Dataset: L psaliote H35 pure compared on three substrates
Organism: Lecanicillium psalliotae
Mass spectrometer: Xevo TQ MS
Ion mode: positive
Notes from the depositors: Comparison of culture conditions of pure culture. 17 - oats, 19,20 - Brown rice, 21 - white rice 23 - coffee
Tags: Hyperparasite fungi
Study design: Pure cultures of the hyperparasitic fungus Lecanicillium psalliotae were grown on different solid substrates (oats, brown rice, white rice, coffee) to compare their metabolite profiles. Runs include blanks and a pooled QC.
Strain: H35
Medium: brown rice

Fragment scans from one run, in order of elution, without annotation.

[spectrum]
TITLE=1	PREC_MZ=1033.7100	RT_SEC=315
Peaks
1) 179.017 [33]
2) 284.288 [41]
3) 343.233 [41]
4) 498.376 [91]
5) 578.167 [39]
6) 629.234 [42]
7) 722.459 [37]
8) 884.423 [35]
9) 1003.507 [100]
10) 1015.515 [32]
11) 1031.521 [50]

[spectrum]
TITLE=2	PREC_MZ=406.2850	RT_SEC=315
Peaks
1) 198.129 [31]
2) 231.185 [30]
3) 263.176 [23]
4) 280.170 [46]
5) 282.184 [26]
6) 290.197 [25]
7) 351.175 [74]
8) 356.259 [21]
9) 373.251 [26]
10) 374.270 [100]
11) 375.275 [21]
12) 388.306 [27]
13) 389.291 [34]
14) 391.290 [31]

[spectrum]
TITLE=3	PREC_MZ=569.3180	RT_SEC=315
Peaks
1) 154.086 [38]
2) 245.060 [35]
3) 250.071 [25]
4) 289.054 [100]
5) 310.074 [27]
6) 339.085 [48]
7) 526.308 [22]
8) 533.257 [22]
9) 550.158 [72]
10) 550.180 [31]
11) 550.243 [27]
12) 551.171 [68]
13) 553.304 [23]
14) 554.215 [25]

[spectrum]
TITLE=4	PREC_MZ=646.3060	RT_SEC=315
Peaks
1) 86.096 [6]
2) 508.220 [7]
3) 526.223 [6]
4) 554.214 [19]
5) 555.209 [10]
6) 568.227 [8]
7) 570.242 [6]
8) 586.246 [21]
9) 587.244 [10]
10) 614.237 [100]
11) 615.241 [36]
12) 628.206 [9]
13) 628.249 [5]
14) 629.266 [5]

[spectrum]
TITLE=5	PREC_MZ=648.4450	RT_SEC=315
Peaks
1) 86.096 [22]
2) 239.143 [40]
3) 309.075 [23]
4) 315.223 [23]
5) 429.287 [19]
6) 450.146 [18]
7) 462.149 [18]
8) 473.243 [19]
9) 480.214 [21]
10) 586.247 [21]
11) 587.240 [18]
12) 615.245 [100]
13) 616.243 [19]
14) 633.222 [35]

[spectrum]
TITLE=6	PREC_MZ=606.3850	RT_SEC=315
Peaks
1) 298.180 [4]
2) 347.167 [4]
3) 358.088 [3]
4) 432.113 [4]
5) 434.344 [14]
6) 449.140 [5]
7) 452.351 [100]
8) 453.354 [35]
9) 454.350 [3]
10) 467.210 [5]
11) 474.146 [6]
12) 561.232 [5]
13) 588.343 [6]
14) 591.347 [4]

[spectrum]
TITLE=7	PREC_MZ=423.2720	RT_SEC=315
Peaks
1) 195.057 [54]
2) 237.104 [33]
3) 237.131 [31]
4) 251.118 [82]
5) 279.107 [52]
6) 279.120 [37]
7) 296.295 [47]
8) 299.190 [46]
9) 323.198 [33]
10) 366.144 [39]
11) 405.277 [100]
12) 407.237 [34]
13) 407.301 [39]
14) 409.301 [36]

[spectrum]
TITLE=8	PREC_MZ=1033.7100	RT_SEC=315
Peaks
1) 159.124 [44]
2) 248.089 [62]
3) 288.103 [42]
4) 334.143 [53]
5) 375.268 [54]
6) 498.346 [56]
7) 498.381 [99]
8) 522.164 [42]
9) 657.220 [45]
10) 809.268 [49]
11) 857.332 [46]
12) 876.291 [100]
13) 1003.496 [56]
14) 1031.523 [57]

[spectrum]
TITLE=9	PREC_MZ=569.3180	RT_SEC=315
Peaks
1) 95.048 [39]
2) 180.068 [45]
3) 289.054 [60]
4) 304.116 [49]
5) 335.163 [43]
6) 337.075 [68]
7) 339.085 [50]
8) 411.261 [51]
9) 439.175 [39]
10) 482.220 [48]
11) 487.118 [62]
12) 550.183 [61]
13) 552.337 [59]
14) 553.306 [100]

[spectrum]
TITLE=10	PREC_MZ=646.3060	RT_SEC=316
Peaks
1) 288.122 [26]
2) 302.128 [17]
3) 419.144 [21]
4) 424.175 [27]
5) 464.199 [22]
6) 528.298 [33]
7) 536.150 [17]
8) 586.242 [29]
9) 587.248 [32]
10) 614.238 [100]
11) 615.244 [45]
12) 629.205 [20]
13) 629.250 [17]
14) 630.225 [17]

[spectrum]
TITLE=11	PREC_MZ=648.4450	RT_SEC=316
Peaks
1) 315.231 [83]
2) 357.253 [39]
3) 417.063 [34]
4) 449.085 [84]
5) 462.153 [35]
6) 475.258 [100]
7) 479.094 [34]
8) 493.271 [71]
9) 524.401 [64]
10) 618.159 [75]
11) 620.172 [44]
12) 631.344 [33]
13) 633.362 [71]
14) 648.442 [48]

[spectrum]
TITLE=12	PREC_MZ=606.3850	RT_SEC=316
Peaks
1) 114.117 [14]
2) 184.136 [16]
3) 263.049 [12]
4) 283.094 [11]
5) 299.197 [12]
6) 310.084 [12]
7) 324.120 [13]
8) 357.082 [11]
9) 434.350 [21]
10) 452.352 [100]
11) 453.359 [16]
12) 473.193 [16]
13) 589.296 [15]
14) 589.333 [11]

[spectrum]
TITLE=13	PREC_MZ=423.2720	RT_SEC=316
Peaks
1) 195.050 [29]
2) 219.113 [27]
3) 243.138 [30]
4) 251.123 [46]
5) 265.098 [35]
6) 279.111 [45]
7) 307.205 [29]
8) 324.060 [31]
9) 337.070 [27]
10) 362.189 [27]
11) 378.152 [49]
12) 404.269 [28]
13) 405.281 [100]
14) 407.294 [35]

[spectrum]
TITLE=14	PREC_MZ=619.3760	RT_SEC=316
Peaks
1) 162.022 [13]
2) 179.049 [16]
3) 191.105 [11]
4) 315.231 [47]
5) 319.207 [17]
6) 347.205 [20]
7) 365.213 [14]
8) 372.234 [40]
9) 475.262 [100]
10) 476.265 [29]
11) 477.263 [11]
12) 493.273 [40]
13) 494.275 [14]
14) 601.331 [32]

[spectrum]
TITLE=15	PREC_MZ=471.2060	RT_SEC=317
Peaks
1) 120.080 [5]
2) 124.110 [3]
3) 167.034 [3]
4) 250.108 [11]
5) 284.090 [5]
6) 358.127 [18]
7) 359.132 [5]
8) 397.172 [11]
9) 398.180 [2]
10) 452.351 [100]
11) 453.258 [3]
12) 453.354 [35]
13) 454.361 [8]
14) 471.213 [37]

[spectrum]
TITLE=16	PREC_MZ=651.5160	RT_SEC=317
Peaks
1) 315.230 [34]
2) 372.225 [23]
3) 372.238 [50]
4) 449.081 [21]
5) 475.258 [100]
6) 476.262 [50]
7) 493.274 [92]
8) 524.401 [89]
9) 525.394 [34]
10) 617.414 [24]
11) 633.353 [55]
12) 634.364 [36]
13) 635.406 [23]
14) 635.429 [47]

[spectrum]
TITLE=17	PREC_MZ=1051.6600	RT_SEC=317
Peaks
1) 171.126 [41]
2) 453.128 [45]
3) 481.372 [53]
4) 498.384 [41]
5) 499.387 [100]
6) 500.380 [44]
7) 667.163 [73]
8) 695.193 [99]
9) 858.258 [80]
10) 939.436 [62]
11) 940.429 [41]
12) 1021.493 [62]
13) 1022.492 [46]
14) 1033.491 [56]

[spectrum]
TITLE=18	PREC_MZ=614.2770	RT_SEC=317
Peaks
1) 154.085 [56]
2) 180.068 [32]
3) 314.139 [49]
4) 424.170 [45]
5) 442.181 [45]
6) 568.229 [41]
7) 572.224 [100]
8) 573.224 [38]
9) 586.243 [45]
10) 595.253 [29]
11) 596.235 [62]
12) 596.313 [32]
13) 597.227 [31]
14) 614.270 [69]

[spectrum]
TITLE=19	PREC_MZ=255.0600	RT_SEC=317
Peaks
1) 171.082 [6]
2) 208.043 [6]
3) 209.121 [6]
4) 210.092 [6]
5) 212.088 [6]
6) 213.126 [6]
7) 222.080 [36]
8) 223.074 [6]
9) 223.084 [8]
10) 226.110 [5]
11) 229.096 [6]
12) 237.102 [100]
13) 238.105 [16]
14) 244.118 [5]

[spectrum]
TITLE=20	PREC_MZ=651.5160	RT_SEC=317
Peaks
1) 315.229 [39]
2) 350.308 [28]
3) 353.102 [26]
4) 372.237 [35]
5) 475.260 [100]
6) 522.182 [26]
7) 524.392 [58]
8) 538.208 [27]
9) 633.348 [37]
10) 634.367 [34]
11) 635.260 [41]
12) 635.428 [55]
13) 636.258 [26]
14) 636.429 [26]

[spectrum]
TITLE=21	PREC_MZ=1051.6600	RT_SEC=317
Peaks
1) 395.070 [32]
2) 438.129 [35]
3) 469.314 [29]
4) 498.381 [46]
5) 499.406 [39]
6) 553.125 [40]
7) 597.113 [38]
8) 620.205 [29]
9) 667.172 [35]
10) 797.247 [42]
11) 921.420 [34]
12) 922.426 [100]
13) 923.408 [30]
14) 1020.429 [37]

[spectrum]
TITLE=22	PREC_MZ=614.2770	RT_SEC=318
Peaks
1) 154.086 [48]
2) 155.082 [50]
3) 218.078 [42]
4) 222.074 [38]
5) 245.084 [40]
6) 331.107 [44]
7) 407.073 [50]
8) 424.159 [52]
9) 424.180 [56]
10) 442.180 [100]
11) 586.254 [46]
12) 595.259 [64]
13) 596.250 [43]
14) 598.337 [38]

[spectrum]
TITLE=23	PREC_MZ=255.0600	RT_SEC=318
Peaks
1) 175.080 [12]
2) 209.073 [20]
3) 209.127 [9]
4) 212.095 [17]
5) 215.071 [10]
6) 222.077 [25]
7) 226.105 [10]
8) 227.082 [13]
9) 227.102 [12]
10) 237.102 [100]
11) 238.101 [12]
12) 239.137 [10]
13) 242.115 [12]
14) 243.110 [17]

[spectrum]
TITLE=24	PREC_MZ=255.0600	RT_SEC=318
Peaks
1) 195.113 [17]
2) 199.120 [14]
3) 209.073 [22]
4) 211.048 [16]
5) 211.105 [16]
6) 213.131 [21]
7) 222.077 [23]
8) 227.107 [13]
9) 237.102 [100]
10) 238.103 [33]
11) 239.080 [13]
12) 241.120 [29]
13) 242.108 [16]
14) 255.062 [18]

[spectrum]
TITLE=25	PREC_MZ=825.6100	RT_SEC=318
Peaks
1) 236.149 [25]
2) 237.151 [2]
3) 480.369 [39]
4) 481.372 [11]
5) 498.379 [100]
6) 499.383 [29]
7) 500.385 [4]
8) 708.432 [14]
9) 709.435 [4]
10) 725.459 [59]
11) 726.459 [25]
12) 727.465 [4]
13) 782.506 [13]
14) 783.507 [8]

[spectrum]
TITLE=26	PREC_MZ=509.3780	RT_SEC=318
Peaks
1) 452.346 [1]
2) 491.361 [3]
3) 492.348 [1]
4) 492.375 [1]
5) 509.374 [100]

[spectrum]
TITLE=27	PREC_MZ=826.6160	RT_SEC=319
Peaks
1) 236.149 [38]
2) 237.151 [5]
3) 480.367 [37]
4) 481.371 [18]
5) 498.379 [100]
6) 499.382 [39]
7) 500.387 [5]
8) 708.430 [11]
9) 709.434 [8]
10) 725.456 [44]
11) 726.460 [32]
12) 727.464 [9]
13) 782.505 [9]
14) 783.509 [9]

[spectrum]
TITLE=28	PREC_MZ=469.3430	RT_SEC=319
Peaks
1) 184.072 [3]
2) 279.111 [2]
3) 408.192 [7]
4) 452.351 [100]
5) 453.354 [28]
6) 454.363 [4]
7) 469.348 [47]

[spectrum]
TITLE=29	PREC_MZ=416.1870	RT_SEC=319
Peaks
1) 185.120 [23]
2) 235.060 [33]
3) 245.111 [39]
4) 263.053 [100]
5) 263.147 [24]
6) 301.067 [28]
7) 303.049 [44]
8) 314.140 [34]
9) 397.128 [64]
10) 398.125 [24]
11) 398.197 [89]
12) 399.199 [35]
13) 400.145 [28]
14) 401.247 [47]

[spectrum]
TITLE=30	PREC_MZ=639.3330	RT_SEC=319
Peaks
1) 180.065 [26]
2) 248.092 [25]
3) 340.154 [36]
4) 355.120 [22]
5) 366.170 [27]
6) 450.187 [41]
7) 455.186 [29]
8) 480.164 [49]
9) 481.170 [100]
10) 482.169 [44]
11) 508.347 [41]
12) 509.350 [23]
13) 621.279 [22]
14) 639.334 [71]

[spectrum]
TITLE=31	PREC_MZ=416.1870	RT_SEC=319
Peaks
1) 165.088 [17]
2) 167.071 [15]
3) 181.048 [19]
4) 235.058 [23]
5) 245.121 [20]
6) 261.035 [19]
7) 263.054 [100]
8) 282.276 [30]
9) 300.291 [18]
10) 303.053 [39]
11) 319.054 [14]
12) 397.125 [48]
13) 398.128 [20]
14) 398.195 [21]

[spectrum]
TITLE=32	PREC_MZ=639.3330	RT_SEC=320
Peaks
1) 180.066 [47]
2) 248.088 [52]
3) 288.118 [29]
4) 340.151 [51]
5) 355.118 [40]
6) 450.194 [41]
7) 480.162 [44]
8) 480.370 [57]
9) 481.167 [100]
10) 482.185 [31]
11) 498.375 [75]
12) 508.345 [33]
13) 526.207 [47]
14) 602.223 [29]

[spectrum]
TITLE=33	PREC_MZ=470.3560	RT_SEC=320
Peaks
1) 250.103 [5]
2) 251.117 [7]
3) 279.113 [17]
4) 284.092 [9]
5) 310.142 [8]
6) 324.142 [10]
7) 334.155 [6]
8) 397.176 [10]
9) 408.191 [49]
10) 409.196 [13]
11) 426.333 [4]
12) 452.351 [100]
13) 453.354 [31]
14) 454.356 [6]

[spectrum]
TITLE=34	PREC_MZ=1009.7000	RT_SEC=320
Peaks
1) 1008.534 [8]
2) 1009.533 [100]
3) 1009.619 [1]

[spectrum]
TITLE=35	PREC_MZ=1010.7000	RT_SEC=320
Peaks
1) 1009.533 [100]
2) 1010.387 [1]
3) 1010.536 [79]

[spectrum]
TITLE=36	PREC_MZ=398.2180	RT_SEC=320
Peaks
1) 195.056 [47]
2) 211.050 [17]
3) 239.070 [24]
4) 239.082 [100]
5) 240.083 [16]
6) 251.118 [24]
7) 253.129 [11]
8) 267.077 [96]
9) 279.111 [24]
10) 285.089 [14]
11) 329.046 [10]
12) 352.167 [79]
13) 353.153 [15]
14) 353.176 [19]

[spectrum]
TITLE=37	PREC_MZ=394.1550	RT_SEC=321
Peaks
1) 195.052 [66]
2) 239.084 [48]
3) 251.122 [85]
4) 267.073 [57]
5) 269.127 [24]
6) 279.112 [100]
7) 280.094 [20]
8) 280.114 [28]
9) 297.128 [21]
10) 318.113 [33]
11) 336.125 [32]
12) 352.162 [61]
13) 367.084 [23]
14) 375.224 [24]

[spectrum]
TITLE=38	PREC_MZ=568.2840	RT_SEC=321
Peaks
1) 120.082 [31]
2) 154.083 [18]
3) 194.116 [18]
4) 250.111 [34]
5) 309.084 [18]
6) 337.071 [25]
7) 339.084 [44]
8) 349.176 [100]
9) 353.095 [17]
10) 450.148 [28]
11) 478.156 [18]
12) 549.315 [74]
13) 550.316 [64]
14) 568.278 [59]

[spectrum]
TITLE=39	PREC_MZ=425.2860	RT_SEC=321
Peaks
1) 173.092 [93]
2) 187.115 [55]
3) 223.148 [44]
4) 225.129 [45]
5) 245.203 [95]
6) 251.118 [48]
7) 279.110 [100]
8) 354.132 [62]
9) 371.126 [47]
10) 379.078 [48]
11) 407.281 [60]
12) 407.298 [45]
13) 408.345 [57]
14) 409.312 [65]

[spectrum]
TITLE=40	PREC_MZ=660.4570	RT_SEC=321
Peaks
1) 109.060 [5]
2) 421.160 [4]
3) 468.270 [4]
4) 498.381 [5]
5) 502.314 [4]
6) 510.353 [5]
7) 528.367 [100]
8) 529.370 [20]
9) 530.374 [5]
10) 603.249 [5]
11) 627.262 [4]
12) 643.225 [5]
13) 643.342 [6]
14) 645.199 [5]

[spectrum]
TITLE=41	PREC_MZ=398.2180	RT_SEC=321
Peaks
1) 81.066 [28]
2) 195.052 [40]
3) 239.081 [100]
4) 257.097 [42]
5) 267.062 [26]
6) 267.074 [64]
7) 331.182 [38]
8) 337.219 [27]
9) 352.168 [66]
10) 360.074 [35]
11) 366.090 [28]
12) 370.143 [29]
13) 380.307 [31]
14) 398.212 [46]

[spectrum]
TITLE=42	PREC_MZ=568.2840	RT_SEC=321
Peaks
1) 120.080 [24]
2) 154.089 [15]
3) 180.068 [15]
4) 201.054 [26]
5) 250.109 [23]
6) 271.133 [26]
7) 289.051 [32]
8) 337.074 [17]
9) 339.089 [29]
10) 349.174 [100]
11) 450.190 [44]
12) 549.315 [66]
13) 550.315 [48]
14) 551.310 [22]

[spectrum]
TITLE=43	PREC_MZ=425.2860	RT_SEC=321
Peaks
1) 147.117 [35]
2) 157.101 [42]
3) 173.095 [44]
4) 174.116 [44]
5) 245.199 [100]
6) 314.137 [39]
7) 340.161 [35]
8) 383.243 [34]
9) 396.212 [95]
10) 407.262 [34]
11) 407.294 [84]
12) 409.308 [38]
13) 410.186 [35]
14) 410.205 [83]

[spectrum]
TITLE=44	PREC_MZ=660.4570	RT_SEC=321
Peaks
1) 105.067 [15]
2) 360.113 [17]
3) 361.078 [21]
4) 371.136 [14]
5) 480.369 [14]
6) 498.375 [36]
7) 517.310 [29]
8) 528.372 [100]
9) 529.348 [14]
10) 529.377 [29]
11) 642.238 [14]
12) 643.348 [15]
13) 645.201 [17]
14) 645.374 [20]

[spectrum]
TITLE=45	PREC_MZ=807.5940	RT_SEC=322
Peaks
1) 236.149 [25]
2) 480.368 [41]
3) 481.372 [10]
4) 498.380 [100]
5) 499.382 [25]
6) 690.424 [7]
7) 691.425 [3]
8) 692.436 [5]
9) 707.449 [32]
10) 708.452 [14]
11) 709.464 [23]
12) 710.464 [7]
13) 764.495 [4]
14) 766.510 [4]

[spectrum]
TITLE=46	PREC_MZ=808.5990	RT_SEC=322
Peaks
1) 236.149 [37]
2) 237.151 [4]
3) 480.368 [39]
4) 481.373 [15]
5) 498.379 [100]
6) 499.382 [37]
7) 500.388 [6]
8) 690.418 [6]
9) 692.435 [6]
10) 707.447 [22]
11) 708.449 [14]
12) 709.460 [33]
13) 710.465 [11]
14) 766.504 [5]

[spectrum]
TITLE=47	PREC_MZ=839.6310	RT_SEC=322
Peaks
1) 236.150 [25]
2) 480.368 [37]
3) 481.374 [11]
4) 498.379 [100]
5) 499.383 [24]
6) 500.387 [5]
7) 708.431 [15]
8) 709.435 [5]
9) 725.458 [61]
10) 726.460 [26]
11) 727.465 [6]
12) 739.476 [3]
13) 796.521 [20]
14) 797.522 [9]

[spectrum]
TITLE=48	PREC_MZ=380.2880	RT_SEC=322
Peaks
1) 142.087 [12]
2) 180.065 [13]
3) 197.091 [12]
4) 263.175 [45]
5) 303.169 [20]
6) 319.200 [41]
7) 320.202 [17]
8) 347.196 [84]
9) 348.197 [35]
10) 350.305 [25]
11) 351.229 [16]
12) 362.304 [100]
13) 363.306 [22]
14) 364.310 [10]

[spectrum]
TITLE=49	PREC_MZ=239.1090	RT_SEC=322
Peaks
1) 129.074 [12]
2) 145.093 [18]
3) 169.106 [20]
4) 183.119 [12]
5) 195.078 [14]
6) 195.120 [13]
7) 196.093 [22]
8) 197.132 [28]
9) 198.093 [18]
10) 200.066 [15]
11) 213.121 [14]
12) 215.077 [12]
13) 223.083 [14]
14) 239.108 [100]

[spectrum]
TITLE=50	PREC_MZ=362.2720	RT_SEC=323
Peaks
1) 263.139 [9]
2) 273.197 [2]
3) 301.190 [5]
4) 333.217 [100]
5) 334.219 [10]

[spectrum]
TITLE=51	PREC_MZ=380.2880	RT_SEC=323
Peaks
1) 123.119 [13]
2) 180.064 [20]
3) 197.093 [13]
4) 263.174 [48]
5) 303.174 [26]
6) 319.203 [68]
7) 320.204 [22]
8) 341.157 [20]
9) 341.182 [21]
10) 342.172 [13]
11) 347.197 [100]
12) 348.197 [31]
13) 351.225 [15]
14) 362.309 [40]

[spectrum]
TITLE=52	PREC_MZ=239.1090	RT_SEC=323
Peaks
1) 168.079 [12]
2) 185.098 [12]
3) 195.117 [14]
4) 196.125 [17]
5) 197.078 [15]
6) 197.101 [12]
7) 199.112 [20]
8) 210.100 [16]
9) 211.111 [26]
10) 213.092 [11]
11) 223.078 [11]
12) 225.129 [13]
13) 228.098 [12]
14) 239.112 [100]

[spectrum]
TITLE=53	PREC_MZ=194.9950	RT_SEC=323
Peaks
1) 140.049 [100]
2) 141.051 [11]
3) 151.063 [7]
4) 152.066 [6]
5) 155.092 [7]
6) 165.071 [12]
7) 166.087 [7]
8) 167.061 [64]
9) 167.088 [13]
10) 168.063 [14]
11) 179.086 [18]
12) 180.065 [14]
13) 180.094 [9]
14) 181.094 [11]

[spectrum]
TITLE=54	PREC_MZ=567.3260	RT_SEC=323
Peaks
1) 154.086 [21]
2) 180.065 [38]
3) 201.054 [59]
4) 253.124 [16]
5) 271.133 [87]
6) 297.114 [43]
7) 336.120 [16]
8) 339.121 [19]
9) 354.206 [15]
10) 370.230 [13]
11) 432.190 [17]
12) 450.189 [100]
13) 451.192 [44]
14) 549.293 [22]

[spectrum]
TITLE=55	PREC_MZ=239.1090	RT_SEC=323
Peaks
1) 143.080 [19]
2) 171.116 [23]
3) 173.099 [23]
4) 183.118 [25]
5) 185.133 [20]
6) 195.121 [26]
7) 197.130 [20]
8) 199.112 [14]
9) 211.111 [18]
10) 220.061 [13]
11) 223.079 [17]
12) 223.105 [25]
13) 225.067 [14]
14) 239.109 [100]

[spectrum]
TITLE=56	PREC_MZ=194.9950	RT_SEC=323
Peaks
1) 140.050 [100]
2) 141.052 [17]
3) 151.062 [21]
4) 165.070 [16]
5) 166.086 [31]
6) 167.060 [73]
7) 167.086 [12]
8) 168.064 [23]
9) 169.100 [13]
10) 179.083 [9]
11) 179.093 [16]
12) 180.069 [11]
13) 180.093 [9]
14) 181.097 [15]

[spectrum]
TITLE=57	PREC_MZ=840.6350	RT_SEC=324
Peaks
1) 236.148 [49]
2) 480.368 [43]
3) 481.371 [16]
4) 498.379 [100]
5) 499.382 [44]
6) 722.447 [15]
7) 723.447 [11]
8) 725.450 [11]
9) 726.458 [9]
10) 739.470 [55]
11) 740.476 [46]
12) 741.478 [9]
13) 796.513 [9]
14) 797.520 [8]

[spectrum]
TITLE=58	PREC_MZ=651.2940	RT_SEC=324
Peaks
1) 337.219 [24]
2) 339.208 [22]
3) 367.084 [19]
4) 412.135 [17]
5) 462.154 [21]
6) 480.162 [30]
7) 481.164 [16]
8) 527.135 [15]
9) 559.168 [19]
10) 599.436 [15]
11) 617.432 [100]
12) 618.434 [24]
13) 633.236 [38]
14) 634.241 [18]

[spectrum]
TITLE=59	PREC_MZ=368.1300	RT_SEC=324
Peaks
1) 195.056 [79]
2) 196.058 [12]
3) 233.047 [9]
4) 244.094 [11]
5) 251.118 [83]
6) 269.126 [17]
7) 279.113 [100]
8) 280.117 [18]
9) 281.122 [8]
10) 298.096 [10]
11) 307.128 [12]
12) 322.155 [10]
13) 327.191 [10]
14) 340.325 [25]

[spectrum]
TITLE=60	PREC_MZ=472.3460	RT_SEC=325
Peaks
1) 236.149 [64]
2) 237.152 [41]
3) 238.155 [11]
4) 335.255 [10]
5) 342.274 [7]
6) 407.279 [12]
7) 428.338 [28]
8) 429.341 [8]
9) 453.340 [100]
10) 454.336 [17]
11) 454.370 [9]
12) 455.280 [13]
13) 455.349 [8]
14) 457.305 [11]

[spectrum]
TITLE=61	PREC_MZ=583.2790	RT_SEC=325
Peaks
1) 248.091 [3]
2) 566.311 [100]
3) 567.314 [34]
4) 568.318 [5]

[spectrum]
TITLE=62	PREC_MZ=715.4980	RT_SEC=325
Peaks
1) 154.088 [42]
2) 236.152 [42]
3) 345.255 [100]
4) 346.256 [37]
5) 374.289 [68]
6) 416.300 [33]
7) 489.186 [36]
8) 494.384 [33]
9) 577.519 [78]
10) 670.423 [43]
11) 685.245 [76]
12) 697.241 [34]
13) 697.419 [47]
14) 699.428 [35]

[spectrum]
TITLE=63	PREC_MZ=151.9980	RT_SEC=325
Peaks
1) 114.045 [87]
2) 115.055 [51]
3) 129.068 [50]
4) 134.059 [35]
5) 150.054 [100]

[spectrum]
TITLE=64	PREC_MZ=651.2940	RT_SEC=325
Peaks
1) 229.151 [19]
2) 282.188 [15]
3) 412.141 [15]
4) 480.165 [100]
5) 481.141 [18]
6) 591.200 [16]
7) 615.232 [26]
8) 617.435 [27]
9) 620.180 [17]
10) 633.248 [20]
11) 634.245 [17]
12) 635.218 [25]
13) 635.440 [16]
14) 651.297 [25]

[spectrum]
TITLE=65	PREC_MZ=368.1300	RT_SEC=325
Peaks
1) 116.106 [37]
2) 226.071 [25]
3) 257.080 [25]
4) 278.250 [35]
5) 279.114 [50]
6) 279.250 [54]
7) 283.264 [48]
8) 307.126 [90]
9) 316.209 [54]
10) 317.207 [31]
11) 321.264 [59]
12) 339.151 [41]
13) 339.164 [26]
14) 340.320 [100]

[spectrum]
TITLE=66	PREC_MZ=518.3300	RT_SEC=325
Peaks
1) 104.110 [6]
2) 184.072 [100]
3) 196.078 [6]
4) 211.096 [20]
5) 264.095 [6]
6) 377.285 [7]
7) 445.205 [8]
8) 499.254 [6]
9) 500.308 [9]
10) 500.384 [6]
11) 501.271 [7]
12) 501.316 [7]
13) 502.368 [9]
14) 518.334 [50]

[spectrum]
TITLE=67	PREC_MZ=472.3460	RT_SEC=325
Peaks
1) 236.153 [61]
2) 237.149 [75]
3) 277.153 [38]
4) 298.178 [71]
5) 422.311 [37]
6) 428.335 [49]
7) 440.307 [31]
8) 440.326 [54]
9) 453.294 [32]
10) 453.322 [34]
11) 453.346 [80]
12) 454.359 [100]
13) 455.286 [29]
14) 455.367 [30]

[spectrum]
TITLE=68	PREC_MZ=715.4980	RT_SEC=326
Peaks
1) 345.251 [38]
2) 362.247 [21]
3) 380.280 [34]
4) 542.343 [24]
5) 544.301 [28]
6) 577.512 [72]
7) 613.231 [40]
8) 673.290 [29]
9) 682.401 [31]
10) 685.237 [100]
11) 685.286 [31]
12) 686.259 [35]
13) 699.260 [27]
14) 701.300 [23]

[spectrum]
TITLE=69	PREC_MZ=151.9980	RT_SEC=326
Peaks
1) 128.045 [100]

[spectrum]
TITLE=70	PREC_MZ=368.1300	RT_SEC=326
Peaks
1) 123.115 [36]
2) 199.109 [23]
3) 279.247 [48]
4) 283.261 [60]
5) 285.157 [21]
6) 307.138 [23]
7) 311.164 [26]
8) 316.211 [25]
9) 321.261 [32]
10) 329.198 [22]
11) 329.216 [26]
12) 335.149 [31]
13) 339.151 [42]
14) 340.320 [100]

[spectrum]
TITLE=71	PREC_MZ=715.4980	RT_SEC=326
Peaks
1) 339.071 [31]
2) 345.247 [35]
3) 403.307 [61]
4) 466.193 [32]
5) 498.369 [42]
6) 540.346 [30]
7) 548.171 [33]
8) 577.513 [61]
9) 584.364 [28]
10) 624.210 [30]
11) 659.253 [35]
12) 685.234 [100]
13) 686.300 [44]
14) 699.242 [34]

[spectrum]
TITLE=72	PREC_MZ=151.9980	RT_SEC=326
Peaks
1) 127.051 [100]
2) 141.071 [58]
3) 146.060 [82]

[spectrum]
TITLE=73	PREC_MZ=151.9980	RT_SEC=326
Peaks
1) 126.052 [63]
2) 127.054 [100]
3) 128.048 [54]
4) 150.050 [54]

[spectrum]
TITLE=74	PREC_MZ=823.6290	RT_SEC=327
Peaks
1) 236.149 [35]
2) 480.367 [40]
3) 481.369 [19]
4) 498.378 [100]
5) 499.382 [44]
6) 500.384 [9]
7) 692.433 [18]
8) 693.439 [7]
9) 708.448 [15]
10) 709.461 [77]
11) 710.464 [29]
12) 711.466 [7]
13) 780.523 [18]
14) 781.525 [9]

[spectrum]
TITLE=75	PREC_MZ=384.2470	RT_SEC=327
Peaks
1) 133.100 [11]
2) 278.247 [81]
3) 279.248 [15]
4) 280.261 [12]
5) 296.258 [52]
6) 297.261 [14]
7) 308.257 [14]
8) 320.258 [100]
9) 321.261 [26]
10) 322.272 [15]
11) 338.268 [10]
12) 342.265 [28]
13) 366.261 [50]
14) 367.267 [13]

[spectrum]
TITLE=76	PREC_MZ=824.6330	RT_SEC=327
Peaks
1) 236.149 [51]
2) 237.151 [7]
3) 480.367 [50]
4) 481.370 [22]
5) 498.378 [100]
6) 499.380 [58]
7) 500.385 [14]
8) 692.434 [22]
9) 693.439 [11]
10) 709.461 [78]
11) 710.466 [46]
12) 711.470 [12]
13) 780.524 [17]
14) 781.526 [13]

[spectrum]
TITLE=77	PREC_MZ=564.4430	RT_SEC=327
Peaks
1) 74.060 [35]
2) 235.131 [59]
3) 237.153 [40]
4) 276.146 [29]
5) 282.278 [85]
6) 300.291 [100]
7) 308.176 [29]
8) 308.190 [34]
9) 396.204 [30]
10) 526.270 [29]
11) 546.412 [97]
12) 547.281 [38]
13) 547.415 [38]
14) 549.288 [37]

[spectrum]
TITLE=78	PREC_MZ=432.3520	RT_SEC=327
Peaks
1) 114.092 [38]
2) 116.107 [14]
3) 174.113 [83]
4) 354.335 [79]
5) 355.336 [14]
6) 366.333 [17]
7) 372.345 [62]
8) 378.339 [16]
9) 396.345 [39]
10) 402.192 [14]
11) 414.358 [100]
12) 415.359 [27]
13) 417.237 [15]
14) 419.179 [14]

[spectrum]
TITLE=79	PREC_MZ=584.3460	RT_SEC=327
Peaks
1) 168.102 [4]
2) 293.169 [2]
3) 382.329 [3]
4) 430.303 [3]
5) 521.362 [4]
6) 538.305 [2]
7) 543.287 [3]
8) 565.265 [3]
9) 566.310 [100]
10) 567.311 [39]
11) 568.311 [7]
12) 569.308 [3]
13) 569.354 [3]
14) 584.339 [40]

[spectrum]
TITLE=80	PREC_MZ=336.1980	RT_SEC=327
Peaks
1) 180.139 [28]
2) 195.051 [36]
3) 251.118 [60]
4) 265.099 [23]
5) 275.210 [100]
6) 276.215 [27]
7) 279.114 [59]
8) 293.080 [30]
9) 294.147 [21]
10) 303.188 [23]
11) 303.207 [68]
12) 304.204 [18]
13) 308.139 [29]
14) 319.206 [23]

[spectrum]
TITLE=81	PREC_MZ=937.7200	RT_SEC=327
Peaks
1) 113.063 [91]
2) 131.082 [63]
3) 341.275 [79]
4) 355.199 [57]
5) 400.190 [54]
6) 565.384 [82]
7) 566.387 [100]
8) 680.220 [69]
9) 700.362 [72]
10) 808.501 [80]
11) 826.521 [76]
12) 921.245 [100]
13) 921.495 [77]
14) 921.541 [54]

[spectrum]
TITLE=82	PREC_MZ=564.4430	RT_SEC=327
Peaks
1) 276.163 [48]
2) 300.292 [39]
3) 307.179 [47]
4) 317.101 [37]
5) 366.206 [36]
6) 408.150 [53]
7) 450.189 [35]
8) 525.277 [100]
9) 527.300 [43]
10) 546.253 [33]
11) 547.341 [57]
12) 549.313 [42]
13) 551.304 [43]
14) 552.303 [37]

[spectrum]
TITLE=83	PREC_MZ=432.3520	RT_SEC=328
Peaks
1) 114.091 [35]
2) 174.112 [82]
3) 282.273 [26]
4) 301.191 [28]
5) 345.250 [50]
6) 354.335 [64]
7) 366.328 [30]
8) 372.343 [77]
9) 396.348 [30]
10) 413.364 [28]
11) 414.360 [100]
12) 415.360 [34]
13) 417.235 [38]
14) 419.188 [50]

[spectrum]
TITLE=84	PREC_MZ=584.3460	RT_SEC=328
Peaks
1) 168.105 [11]
2) 265.189 [10]
3) 403.298 [8]
4) 429.310 [20]
5) 503.344 [10]
6) 521.354 [11]
7) 543.293 [7]
8) 566.310 [100]
9) 567.265 [8]
10) 567.299 [21]
11) 567.327 [17]
12) 568.300 [7]
13) 569.289 [9]
14) 584.343 [43]

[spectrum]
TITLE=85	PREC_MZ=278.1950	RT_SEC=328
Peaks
1) 81.068 [15]
2) 83.012 [9]
3) 135.117 [10]
4) 197.986 [11]
5) 198.139 [12]
6) 201.045 [100]
7) 202.051 [13]
8) 221.092 [15]
9) 224.174 [10]
10) 235.146 [11]
11) 237.103 [11]
12) 238.137 [11]
13) 239.083 [13]
14) 263.144 [20]

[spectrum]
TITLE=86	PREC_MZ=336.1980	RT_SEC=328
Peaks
1) 176.142 [75]
2) 178.129 [63]
3) 180.139 [50]
4) 195.055 [61]
5) 221.128 [53]
6) 224.096 [46]
7) 240.092 [67]
8) 251.117 [79]
9) 275.211 [95]
10) 279.113 [58]
11) 290.162 [60]
12) 293.079 [45]
13) 303.210 [100]
14) 320.259 [87]

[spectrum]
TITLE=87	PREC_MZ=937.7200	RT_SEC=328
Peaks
1) 86.067 [67]
2) 131.075 [95]
3) 212.081 [98]
4) 256.185 [67]
5) 341.274 [97]
6) 369.177 [69]
7) 565.378 [96]
8) 573.307 [87]
9) 578.171 [88]
10) 653.233 [97]
11) 722.146 [68]
12) 764.242 [76]
13) 825.536 [100]
14) 921.481 [83]

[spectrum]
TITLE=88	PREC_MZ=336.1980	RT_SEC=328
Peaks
1) 176.145 [31]
2) 195.056 [18]
3) 199.106 [20]
4) 221.133 [16]
5) 222.167 [21]
6) 239.148 [27]
7) 275.215 [28]
8) 279.110 [21]
9) 296.187 [29]
10) 297.071 [19]
11) 303.190 [26]
12) 311.086 [17]
13) 320.256 [100]
14) 321.180 [18]

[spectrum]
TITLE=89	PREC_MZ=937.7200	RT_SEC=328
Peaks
1) 135.047 [58]
2) 166.087 [49]
3) 222.064 [64]
4) 243.137 [44]
5) 323.271 [47]
6) 397.173 [45]
7) 412.086 [45]
8) 467.199 [100]
9) 472.065 [49]
10) 550.191 [49]
11) 614.138 [60]
12) 649.339 [69]
13) 808.508 [57]
14) 905.351 [83]

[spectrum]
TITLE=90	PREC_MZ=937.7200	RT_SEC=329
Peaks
1) 109.064 [54]
2) 205.092 [51]
3) 341.272 [53]
4) 395.232 [54]
5) 412.157 [60]
6) 421.110 [100]
7) 467.231 [65]
8) 528.742 [48]
9) 542.244 [54]
10) 656.192 [70]
11) 806.423 [53]
12) 919.492 [69]
13) 919.601 [55]
14) 921.388 [53]

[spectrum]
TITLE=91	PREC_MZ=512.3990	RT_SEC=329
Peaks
1) 102.090 [1]
2) 123.117 [1]
3) 255.231 [6]
4) 256.234 [1]
5) 272.258 [1]
6) 312.289 [24]
7) 313.292 [4]
8) 314.295 [1]
9) 327.206 [1]
10) 338.300 [1]
11) 512.394 [100]
